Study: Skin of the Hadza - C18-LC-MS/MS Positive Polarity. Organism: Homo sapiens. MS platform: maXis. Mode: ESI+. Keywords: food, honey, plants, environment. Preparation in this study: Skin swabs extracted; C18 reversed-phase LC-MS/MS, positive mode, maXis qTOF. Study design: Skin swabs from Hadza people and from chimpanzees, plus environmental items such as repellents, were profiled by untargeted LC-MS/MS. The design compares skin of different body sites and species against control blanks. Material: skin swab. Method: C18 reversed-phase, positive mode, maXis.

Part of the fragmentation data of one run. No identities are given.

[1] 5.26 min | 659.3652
    137.0581, 34
    143.1100, 37
    163.1125, 37
    171.1173, 34
    211.1206, 65
    215.0298, 36
    226.1704, 41
    227.1269, 36
    246.1508, 38
    286.0634, 46
    305.2043, 44
    314.9366, 46
    359.1812, 34
    376.1599, 34
    384.9640, 47
    403.2848, 37
    407.1750, 39
    437.3372, 38
    453.2651, 38
    470.7702, 48
    471.2664, 36
    491.6908, 34
    494.1715, 40
    517.1679, 34
    545.8032, 38
    623.3464, 100
    625.3506, 51
    641.3743, 61

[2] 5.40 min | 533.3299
    91.0641, 9
    135.0823, 6
    143.0840, 8
    176.1534, 6
    195.0728, 6
    202.1728, 7
    217.1869, 6
    219.1368, 5
    229.9175, 5
    238.1107, 6
    279.1618, 6
    280.2225, 7
    291.0909, 6
    325.1516, 7
    340.1484, 6
    340.9703, 6
    356.2260, 5
    356.7139, 6
    375.1891, 5
    427.2637, 6
    429.2798, 6
    443.4960, 5
    498.5024, 8
    515.3189, 6
    520.0330, 7
    530.3496, 5
    531.3542, 10
    533.3303, 100

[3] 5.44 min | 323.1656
    107.0494, 7
    133.0645, 7
    136.0514, 5
    147.0801, 4
    151.0776, 12
    157.1033, 4
    161.0596, 7
    162.0569, 2
    175.0779, 5
    176.0840, 24
    177.0892, 9
    185.0977, 4
    189.0914, 4
    190.0951, 5
    199.1150, 4
    217.1227, 6
    230.1261, 4
    235.0733, 3
    243.0995, 3
    245.0754, 3
    257.1257, 3
    262.1006, 2
    269.1200, 3
    281.1172, 7
    291.1366, 3
    292.1465, 3
    295.1313, 3
    323.1656, 100

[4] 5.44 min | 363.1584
    86.1001, 12
    95.0881, 13
    123.0392, 18
    151.0372, 17
    151.1105, 8
    155.1082, 6
    183.1266, 13
    188.1024, 20
    197.1331, 12
    201.1705, 9
    206.9270, 11
    219.0132, 11
    226.1167, 14
    228.1092, 6
    249.1136, 24
    250.1787, 10
    261.1776, 11
    264.0516, 24
    277.1491, 17
    279.0323, 23
    287.1945, 15
    289.2501, 24
    309.0790, 9
    323.1668, 18
    330.1105, 16
    347.2621, 18
    355.1797, 19
    363.1588, 100

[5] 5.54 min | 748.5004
    89.0587, 17
    133.0888, 15
    177.1113, 40
    187.0963, 14
    195.1242, 15
    199.1681, 82
    220.1342, 16
    221.1344, 14
    233.1286, 13
    261.0763, 17
    263.0880, 14
    365.2331, 13
    378.2234, 13
    387.2518, 13
    437.1945, 15
    521.2239, 12
    544.3655, 14
    589.5327, 13
    621.9871, 15
    623.7039, 16
    631.3088, 12
    669.6494, 17
    708.2626, 12
    714.4189, 15
    731.0306, 13
    731.4643, 42
    745.4463, 13
    748.5042, 100

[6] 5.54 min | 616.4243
    101.0585, 15
    133.0848, 15
    145.0868, 21
    163.1115, 17
    171.1040, 17
    187.0909, 15
    199.1675, 100
    200.1684, 25
    224.0898, 16
    243.2011, 15
    257.1240, 15
    363.2145, 16
    405.2692, 15
    415.2279, 17
    429.2357, 19
    441.1765, 15
    444.2386, 15
    493.4219, 23
    504.2119, 15
    524.6610, 17
    569.2994, 18
    579.2236, 16
    599.3959, 44
    600.2834, 29
    600.3981, 33
    601.4221, 16
    613.2662, 17
    616.4174, 26

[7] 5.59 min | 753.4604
    126.1020, 14
    133.1067, 14
    145.0501, 15
    184.0746, 26
    209.0830, 14
    209.1203, 13
    245.1409, 15
    251.1509, 16
    277.1387, 14
    312.1902, 12
    331.1041, 14
    355.1904, 13
    358.1605, 15
    412.0474, 15
    413.2469, 15
    428.2910, 14
    437.1976, 19
    438.1937, 18
    487.0327, 13
    518.3436, 15
    557.3122, 14
    581.3145, 24
    602.7343, 13
    711.9536, 19
    750.4925, 13
    751.1517, 13
    751.4100, 25
    753.4626, 100

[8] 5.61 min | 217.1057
    99.1000, 23
    111.0627, 13
    113.9645, 16
    119.0763, 2
    135.1192, 22
    167.9933, 16
    169.1084, 21
    177.0728, 13
    177.9363, 17
    179.0466, 16
    186.0845, 15
    191.0945, 14
    200.1199, 11
    213.0809, 14
    217.1041, 100

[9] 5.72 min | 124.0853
    82.0272, 14
    91.0270, 15
    100.0294, 17
    103.0262, 14
    124.0863, 100

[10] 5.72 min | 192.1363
    90.9720, 11
    91.0479, 7
    97.9681, 21
    119.0478, 44
    120.0533, 18
    120.0751, 12
    120.1209, 22
    121.9780, 13
    126.9619, 15
    128.9770, 16
    133.9639, 15
    139.9769, 13
    147.0372, 15
    149.9502, 14
    157.0936, 19
    167.9696, 14
    168.9412, 11
    169.9738, 13
    170.2046, 4
    170.9654, 12
    176.0775, 16
    179.0872, 18
    192.1369, 100

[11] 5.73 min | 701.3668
    125.0982, 15
    165.0616, 15
    167.1063, 15
    199.1767, 21
    228.1277, 15
    280.3059, 14
    301.0922, 16
    358.1119, 16
    367.3090, 15
    369.2205, 17
    399.2264, 16
    406.2486, 16
    448.2306, 15
    454.2700, 18
    473.7119, 17
    493.1901, 14
    500.3377, 21
    517.3117, 15
    539.3177, 20
    559.3646, 19
    610.3719, 14
    639.2988, 17
    659.1001, 17
    663.3997, 15
    665.3624, 17
    688.7498, 15
    691.3141, 15
    701.3683, 100

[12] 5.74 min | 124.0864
    100.0362, 13
    124.0866, 100

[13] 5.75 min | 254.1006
    81.0727, 47
    82.0207, 13
    97.0992, 46
    109.0975, 40
    121.0957, 54
    126.1332, 16
    131.9759, 52
    134.9641, 32
    171.9093, 32
    172.1002, 100
    173.1053, 48
    176.0369, 53
    179.9892, 49
    180.1146, 32
    186.1194, 25
    188.0011, 39
    194.0805, 61
    215.1432, 25
    219.2069, 24
    225.0084, 34
    225.0800, 61
    229.9953, 35
    235.1966, 48
    237.1447, 11
    237.2213, 36
    254.0982, 97

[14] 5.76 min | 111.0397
    88.0218, 46
    92.0493, 86
    98.9851, 100
    100.0084, 24

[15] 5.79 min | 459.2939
    96.0911, 9
    114.0898, 9
    127.0778, 12
    138.0982, 11
    149.0985, 8
    223.1458, 8
    229.1915, 8
    235.0892, 8
    260.1055, 8
    331.1661, 9
    366.2849, 9
    373.2314, 8
    373.2987, 10
    390.1384, 8
    405.2758, 11
    406.1729, 9
    423.2784, 8
    425.2441, 9
    431.1684, 8
    437.9780, 8
    439.2813, 8
    439.3313, 16
    439.6981, 9
    440.3548, 12
    443.3200, 10
    443.3523, 9
    457.2188, 11
    459.2960, 100

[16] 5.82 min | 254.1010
    89.0640, 40
    98.9891, 30
    99.1197, 45
    107.0864, 44
    111.0815, 41
    121.1090, 47
    136.0080, 29
    139.0108, 4
    144.9927, 25
    153.9711, 36
    167.1465, 42
    169.0979, 35
    172.0971, 100
    173.0976, 25
    174.2032, 20
    177.0673, 33
    181.1168, 34
    184.0936, 44
    193.0590, 32
    196.0011, 35
    211.2216, 45
    212.0054, 18
    219.2160, 32
    223.1159, 30
    233.0176, 49
    237.2201, 39
    246.7749, 4
    254.1013, 90

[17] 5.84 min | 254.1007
    83.0883, 40
    93.0343, 37
    105.9537, 36
    111.0395, 22
    111.0772, 37
    125.1415, 25
    139.1091, 23
    153.1221, 35
    167.1463, 31
    172.0963, 100
    173.1027, 43
    181.1621, 42
    185.0848, 34
    192.1869, 26
    194.0768, 27
    197.0071, 26
    214.1200, 25
    215.1374, 28
    219.2070, 74
    225.0264, 33
    227.0800, 28
    230.9099, 22
    235.2107, 30
    237.1839, 30
    237.2183, 47
    238.2268, 25
    239.1440, 32
    254.0989, 73

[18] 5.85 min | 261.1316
    113.0768, 65
    147.1045, 54
    156.0552, 80
    162.0096, 37
    165.1091, 46
    172.0971, 64
    183.0779, 25
    184.0988, 49
    185.0956, 46
    197.0126, 47
    199.0466, 53
    202.1356, 63
    203.0893, 49
    211.0597, 26
    216.0949, 43
    216.1183, 13
    220.7551, 32
    221.0437, 76
    222.0153, 59
    228.1868, 70
    232.1472, 11
    233.1844, 48
    240.0962, 46
    252.8710, 5
    261.1310, 100

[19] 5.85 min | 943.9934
    249.1384, 47
    291.1666, 53
    313.1006, 34
    353.1698, 35
    354.2579, 35
    374.8610, 34
    428.2601, 47
    430.8127, 38
    472.0948, 35
    472.3152, 34
    474.1620, 41
    569.0460, 34
    579.1736, 46
    599.1517, 41
    633.2615, 34
    645.3714, 50
    662.9808, 38
    699.3047, 38
    699.9147, 44
    701.3777, 34
    717.3853, 33
    767.4000, 41
    789.8568, 39
    833.1461, 39
    838.5146, 54
    907.5376, 35
    924.3492, 36
    943.9982, 100

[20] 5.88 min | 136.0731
    97.9906, 9
    101.0330, 11
    113.0387, 12
    119.9673, 11
    121.9198, 9
    134.0073, 11
    136.0725, 100

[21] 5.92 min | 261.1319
    99.0862, 34
    109.0978, 30
    113.9837, 29
    117.0866, 27
    183.0978, 25
    184.1019, 32
    203.0274, 24
    203.0954, 25
    205.1292, 37
    214.0282, 22
    224.0794, 27
    228.1152, 28
    233.0816, 31
    238.9398, 25
    244.0624, 16
    251.0600, 26
    257.2469, 18
    261.1336, 100

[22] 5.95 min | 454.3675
    101.0589, 9
    111.0729, 9
    142.0864, 10
    142.1196, 10
    160.9963, 11
    181.0790, 8
    186.0867, 10
    192.0351, 10
    203.1458, 26
    215.1342, 10
    219.1728, 100
    219.2068, 8
    220.1793, 47
    222.1929, 8
    250.0993, 8
    253.9658, 14
    255.1903, 8
    261.1415, 9
    285.1824, 10
    314.1918, 9
    318.7863, 8
    357.1536, 12
    361.6753, 13
    371.1591, 8
    407.1339, 11
    437.2447, 8
    437.3320, 8
    454.3677, 16

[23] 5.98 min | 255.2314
    85.0991, 41
    86.0574, 51
    89.0618, 74
    97.1049, 50
    99.0799, 57
    121.1021, 42
    137.1275, 49
    155.1620, 52
    162.9470, 50
    171.1747, 53
    172.0978, 100
    173.0985, 53
    175.1198, 44
    179.1098, 47
    190.9894, 63
    191.1763, 56
    194.0764, 39
    195.9644, 41
    201.1612, 39
    211.1257, 71
    213.1382, 53
    219.2036, 54
    220.2144, 47
    221.1537, 53
    221.1862, 31
    237.1874, 63
    237.2148, 58
    237.2576, 32

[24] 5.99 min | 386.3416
    86.0611, 11
    117.0926, 10
    136.1212, 12
    147.1163, 15
    171.1123, 11
    189.1666, 11
    194.9887, 9
    197.0820, 10
    230.0100, 10
    241.0764, 11
    250.1588, 15
    252.1281, 10
    253.2152, 11
    255.2123, 14
    270.2213, 10
    278.2844, 9
    282.2786, 16
    322.3135, 10
    335.1785, 10
    338.3372, 11
    349.2383, 10
    351.2885, 9
    354.2984, 12
    371.2238, 10
    381.3900, 10
    384.1907, 13
    384.2765, 10
    386.3431, 100

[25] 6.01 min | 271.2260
    97.1036, 65
    123.1168, 59
    133.0995, 43
    152.1505, 52
    162.1334, 72
    163.1476, 27
    172.9220, 30
    182.9995, 44
    201.0428, 41
    209.1975, 58
    211.1517, 42
    213.1208, 33
    213.1818, 38
    214.0827, 41
    214.1234, 75
    215.1837, 53
    220.0729, 57
    223.2133, 100
    226.0800, 66
    228.9499, 43
    231.1120, 44
    235.2025, 76
    236.2115, 57
    249.0062, 27
    249.8791, 38
    252.2323, 44
    253.2165, 71
    268.2444, 30

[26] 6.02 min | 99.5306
    87.0025, 62
    88.0212, 96
    88.0553, 11
    88.1001, 14
    96.0051, 30
    96.9091, 59
    97.0286, 100

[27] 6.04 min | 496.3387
    109.0622, 54
    129.0707, 71
    147.0803, 45
    197.0292, 44
    209.1201, 59
    229.1637, 56
    257.1888, 42
    284.1392, 48
    309.2564, 45
    320.6883, 53
    335.1716, 54
    351.2106, 43
    372.2170, 49
    380.2769, 42
    383.0463, 49
    414.1644, 47
    419.1805, 61
    427.2625, 46
    449.1735, 52
    451.2448, 53
    466.2120, 47
    481.1966, 50
    482.2089, 53
    487.7739, 48
    494.2632, 53
    494.5020, 48
    494.7805, 49
    496.3427, 100

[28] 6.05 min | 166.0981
    84.9624, 19
    102.9708, 14
    124.0874, 44
    125.9887, 20
    126.0665, 12
    127.0259, 6
    129.1410, 7
    143.9946, 15
    148.0854, 17
    166.0954, 100

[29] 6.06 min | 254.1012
    87.0473, 53
    93.0702, 43
    108.0867, 62
    112.0749, 36
    121.1003, 50
    123.1194, 54
    129.0891, 36
    131.0322, 45
    149.1373, 33
    163.1481, 40
    166.0560, 36
    172.0961, 98
    174.0983, 38
    181.0956, 52
    181.1635, 56
    188.9650, 36
    191.1797, 36
    199.0806, 41
    213.0031, 44
    215.0298, 36
    217.1956, 48
    219.1338, 32
    231.1520, 50
    235.1288, 30
    239.1210, 42
    240.1397, 49
    243.0880, 44
    254.0997, 100

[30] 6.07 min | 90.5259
    79.0185, 27
    85.5164, 23
    88.0226, 100
    90.5261, 59

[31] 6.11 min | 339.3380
    107.0886, 17
    109.1019, 15
    125.1307, 13
    137.1280, 16
    149.0864, 14
    158.0812, 18
    176.1190, 12
    189.1291, 19
    205.0608, 11
    207.0557, 13
    209.0574, 11
    212.1244, 10
    248.0824, 23
    258.9589, 13
    261.2258, 11
    263.0800, 10
    271.1186, 19
    271.1709, 11
    279.1053, 13
    305.2079, 13
    317.1918, 16
    320.3297, 13
    322.3040, 15
    333.2389, 10
    337.1100, 15
    337.2359, 14
    337.2687, 13
    339.3389, 100

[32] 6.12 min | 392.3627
    80.9457, 9
    107.0822, 10
    109.0851, 9
    109.1079, 11
    111.1149, 12
    136.0727, 10
    173.0137, 9
    184.1069, 13
    203.0637, 11
    232.1622, 16
    235.0612, 11
    238.0028, 12
    248.2384, 9
    283.1984, 12
    293.2123, 10
    297.1165, 10
    316.6637, 15
    319.2232, 9
    325.2547, 9
    327.1219, 9
    329.1387, 9
    335.1700, 14
    349.1719, 11
    349.3492, 10
    350.1943, 11
    350.7303, 10
    351.0432, 13
    392.3640, 100

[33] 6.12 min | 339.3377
    133.0750, 29
    143.1169, 32
    147.0852, 37
    162.1032, 24
    171.0553, 23
    171.1165, 28
    173.0791, 24
    179.1926, 21
    189.1286, 31
    191.0914, 30
    193.0560, 25
    209.1949, 29
    220.9648, 20
    222.1811, 21
    235.1618, 31
    259.2495, 21
    287.1602, 25
    296.0106, 22
    296.3220, 22
    301.1603, 34
    308.7044, 27
    313.7234, 26
    319.2303, 23
    328.1692, 32
    337.1000, 28
    337.2249, 31
    337.3224, 45
    339.3381, 100

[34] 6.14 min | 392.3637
    107.0883, 17
    123.0816, 15
    155.1053, 19
    159.0999, 13
    165.0375, 19
    181.0550, 15
    189.0548, 13
    195.1084, 20
    198.0940, 18
    203.9940, 18
    221.1747, 15
    235.2228, 14
    245.0753, 15
    278.1555, 13
    281.1111, 14
    285.0684, 22
    292.0491, 21
    327.1183, 13
    335.1753, 13
    347.3539, 18
    350.3654, 19
    351.3717, 14
    372.3054, 15
    375.3468, 16
    386.1969, 16
    389.1580, 20
    390.1964, 17
    392.3652, 100

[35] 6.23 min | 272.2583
    83.0827, 17
    84.9597, 16
    99.9684, 8
    109.0993, 15
    128.1145, 14
    155.1025, 8
    157.1021, 18
    159.0569, 18
    166.1347, 22
    187.0559, 10
    199.1275, 19
    199.1667, 20
    201.0962, 12
    215.1864, 13
    217.1947, 13
    220.1258, 12
    226.2203, 17
    236.2052, 23
    253.1834, 18
    253.2498, 14
    254.2443, 16
    255.2343, 13
    256.2454, 5
    260.2615, 16
    269.2186, 15
    272.2562, 100

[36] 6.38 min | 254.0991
    88.0456, 27
    109.1053, 22
    121.1009, 32
    152.1230, 23
    157.0320, 30
    169.0452, 23
    171.0649, 15
    172.0963, 100
    172.1249, 15
    174.1576, 9
    182.1500, 13
    184.9811, 22
    198.0903, 23
    203.1421, 28
    213.0766, 22
    213.0998, 19
    226.0344, 31
    235.1699, 26
    237.2199, 17
    239.1348, 22
    239.1594, 21
    254.0997, 75

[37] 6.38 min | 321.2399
    89.0604, 25
    89.0935, 9
    107.0817, 24
    109.0949, 16
    121.1039, 36
    172.0988, 20
    180.1858, 18
    201.0901, 15
    207.0972, 30
    220.1754, 16
    255.1257, 11
    268.1068, 3
    281.7035, 6
    282.2510, 12
    292.8774, 20
    301.1520, 19
    303.1530, 14
    303.2223, 19
    318.1321, 6
    321.2387, 100

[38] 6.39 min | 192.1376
    87.0727, 9
    87.0856, 32
    109.0804, 33
    119.0472, 26
    137.0572, 21
    139.0170, 12
    140.9742, 27
    143.0639, 23
    147.9877, 18
    169.9538, 18
    176.0281, 13
    179.0933, 21
    192.1369, 100

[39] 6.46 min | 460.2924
    95.0815, 37
    97.0681, 42
    107.0681, 26
    125.0352, 28
    125.1352, 27
    167.0851, 27
    170.1107, 31
    171.1001, 39
    181.1225, 35
    195.1174, 27
    203.1834, 30
    205.1550, 26
    207.2019, 26
    235.1291, 44
    245.0712, 25
    248.1265, 35
    317.2063, 30
    333.1703, 29
    341.2643, 32
    363.3121, 100
    364.0324, 25
    364.3117, 30
    369.1752, 26
    380.3467, 38
    403.1856, 28
    421.1586, 30
    457.3444, 42
    458.3739, 26

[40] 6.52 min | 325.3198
    93.0707, 48
    113.1317, 58
    120.0065, 63
    128.0698, 47
    134.0948, 52
    137.1370, 61
    161.1327, 50
    167.0255, 79
    185.0225, 42
    199.1785, 63
    201.1390, 40
    205.0946, 59
    225.1069, 44
    233.1479, 61
    240.1424, 73
    264.2352, 47
    264.2805, 59
    267.1834, 71
    269.1508, 55
    277.1154, 49
    283.2621, 45
    283.3223, 47
    284.0087, 45
    285.1491, 49
    303.6705, 43
    323.1964, 46
    323.2714, 60
    325.3196, 100

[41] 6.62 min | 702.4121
    232.1210, 6
    243.1662, 6
    247.1477, 7
    259.0972, 8
    261.1848, 6
    267.1271, 6
    277.1068, 7
    280.2299, 6
    329.2198, 8
    407.2526, 6
    517.3053, 7
    572.2973, 6
    587.4155, 8
    605.3070, 8
    605.4261, 100
    605.5057, 8
    605.6837, 6
    606.3592, 7
    606.4255, 55
    607.4300, 23
    608.4539, 7
    612.7404, 6
    621.4064, 11
    643.3809, 8
    649.1428, 7
    682.4343, 7
    698.4828, 7
    700.4572, 10

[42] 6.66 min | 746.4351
    129.0663, 6
    159.1125, 7
    171.1334, 6
    244.1582, 5
    259.0897, 5
    276.2292, 6
    301.1674, 5
    307.1556, 5
    308.1878, 5
    353.3530, 5
    365.2577, 5
    425.3213, 8
    449.2708, 5
    491.2860, 5
    506.2969, 5
    581.4152, 5
    626.4208, 6
    649.4497, 100
    650.4521, 43
    651.4576, 12
    652.4717, 8
    708.4354, 5
    720.4667, 5
    731.3943, 5
    731.4319, 5
    741.3429, 5
    744.4035, 6
    744.8168, 8

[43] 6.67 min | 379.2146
    74.9902, 6
    97.0992, 7
    99.1148, 5
    102.9852, 29
    104.9858, 6
    106.1359, 7
    113.9474, 5
    120.9959, 94
    127.1356, 5
    127.1535, 6
    135.1097, 6
    139.0041, 9
    169.1916, 5
    175.0044, 5
    193.0167, 100
    194.0184, 13
    195.0195, 6
    195.0446, 7
    210.0529, 5
    211.0273, 29
    212.0197, 5
    212.0248, 5
    289.1762, 10
    290.1884, 9
    333.2919, 8
    362.2053, 6
    371.2437, 5
    377.2650, 6

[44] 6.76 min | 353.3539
    85.1034, 12
    97.1036, 11
    99.0627, 16
    106.0770, 13
    111.1155, 12
    113.0807, 18
    121.1007, 15
    124.1213, 12
    125.1333, 11
    149.1038, 10
    156.1801, 11
    164.1533, 13
    185.1723, 19
    219.0138, 10
    251.0072, 12
    251.0922, 13
    253.1410, 11
    276.1644, 14
    293.2086, 16
    311.3596, 11
    323.2552, 11
    331.3022, 24
    332.1954, 16
    332.3094, 15
    337.2880, 11
    341.1915, 16
    343.2014, 16
    353.3534, 100

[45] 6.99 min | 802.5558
    133.0969, 16
    170.1237, 12
    171.1373, 100
    172.1415, 14
    184.0752, 11
    215.1639, 13
    259.1832, 12
    281.1388, 15
    290.2014, 12
    298.1843, 14
    325.1662, 16
    329.1074, 12
    379.2207, 13
    382.2272, 15
    456.9491, 12
    457.3104, 18
    485.3769, 12
    488.3819, 12
    493.3462, 14
    495.3487, 12
    503.3278, 11
    534.7639, 13
    561.4139, 13
    604.3330, 12
    718.4049, 12
    785.5212, 31
    790.4460, 12
    802.5490, 68

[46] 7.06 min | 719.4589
    134.0934, 13
    153.0949, 19
    172.1452, 12
    175.1134, 13
    180.1078, 14
    196.0774, 14
    219.1290, 18
    267.1677, 14
    309.1958, 14
    325.1566, 16
    403.2709, 12
    419.1673, 14
    429.2899, 14
    432.3148, 14
    479.3309, 14
    493.2685, 13
    522.4059, 15
    529.2308, 16
    548.3823, 14
    561.3170, 16
    619.4534, 20
    631.4208, 16
    661.0872, 12
    700.5717, 13
    714.4588, 15
    717.4786, 13
    717.5870, 13
    719.4558, 100

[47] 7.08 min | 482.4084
    89.0587, 51
    109.0981, 29
    111.1218, 33
    168.0996, 39
    177.1092, 56
    181.1266, 40
    203.1300, 32
    215.1443, 32
    215.1851, 34
    239.1434, 66
    251.1490, 39
    283.1464, 46
    283.1772, 100
    284.1729, 52
    329.3317, 42
    345.2026, 33
    385.1917, 36
    401.2327, 32
    405.3011, 30
    409.1889, 31
    423.2798, 34
    443.3566, 34
    447.3538, 32
    465.3792, 71
    466.3869, 30
    480.3275, 30
    480.3638, 35
    482.4130, 86

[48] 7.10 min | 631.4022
    130.0871, 10
    173.1343, 7
    177.1150, 8
    179.0917, 11
    237.1145, 8
    248.1104, 8
    289.2567, 8
    304.1805, 7
    312.2783, 7
    353.6860, 7
    355.3369, 8
    395.3746, 7
    396.3754, 7
    399.2385, 7
    403.2488, 8
    444.7567, 8
    449.3303, 7
    452.3867, 7
    473.3706, 8
    478.1147, 7
    487.2788, 7
    545.3897, 9
    547.0811, 9
    563.2469, 8
    575.1240, 10
    621.1926, 7
    628.3962, 8
    631.4011, 100

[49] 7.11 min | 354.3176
    97.0640, 30
    100.0742, 60
    101.0431, 36
    113.0748, 42
    128.1443, 35
    163.1125, 35
    163.1506, 39
    177.0991, 38
    195.1059, 33
    208.1671, 34
    209.2355, 39
    211.2044, 33
    233.0966, 30
    257.2180, 30
    260.1727, 34
    282.2762, 48
    285.1830, 30
    294.2384, 32
    296.1035, 38
    296.2472, 32
    301.2540, 30
    311.2708, 40
    313.2881, 71
    331.3024, 56
    332.3018, 62
    332.3145, 42
    337.2646, 33
    354.3159, 100

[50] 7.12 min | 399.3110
    135.1167, 7
    165.1679, 8
    173.1342, 6
    175.1123, 10
    187.0402, 8
    187.1435, 8
    199.1449, 7
    217.1953, 8
    242.9110, 7
    254.1056, 12
    255.2097, 8
    303.2932, 7
    338.2694, 7
    339.2867, 9
    355.1642, 12
    355.2129, 8
    359.3015, 7
    361.2563, 9
    363.2884, 7
    366.3072, 7
    369.3042, 7
    374.6534, 11
    382.3661, 6
    383.3246, 10
    384.3376, 8
    397.2464, 7
    397.3455, 9
    399.3073, 100

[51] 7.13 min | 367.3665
    97.1031, 26
    107.0843, 32
    158.9947, 27
    177.0038, 24
    203.0242, 24
    209.0456, 24
    227.1879, 29
    236.2028, 28
    247.2466, 23
    254.1169, 27
    271.2065, 26
    285.1694, 37
    288.2800, 37
    303.2585, 26
    303.9410, 26
    305.1380, 27
    307.2140, 24
    308.7955, 23
    321.1624, 29
    324.1909, 36
    324.3305, 24
    328.1694, 28
    334.2663, 24
    350.3375, 36
    354.2131, 32
    365.3109, 29
    365.3512, 28
    367.3632, 100
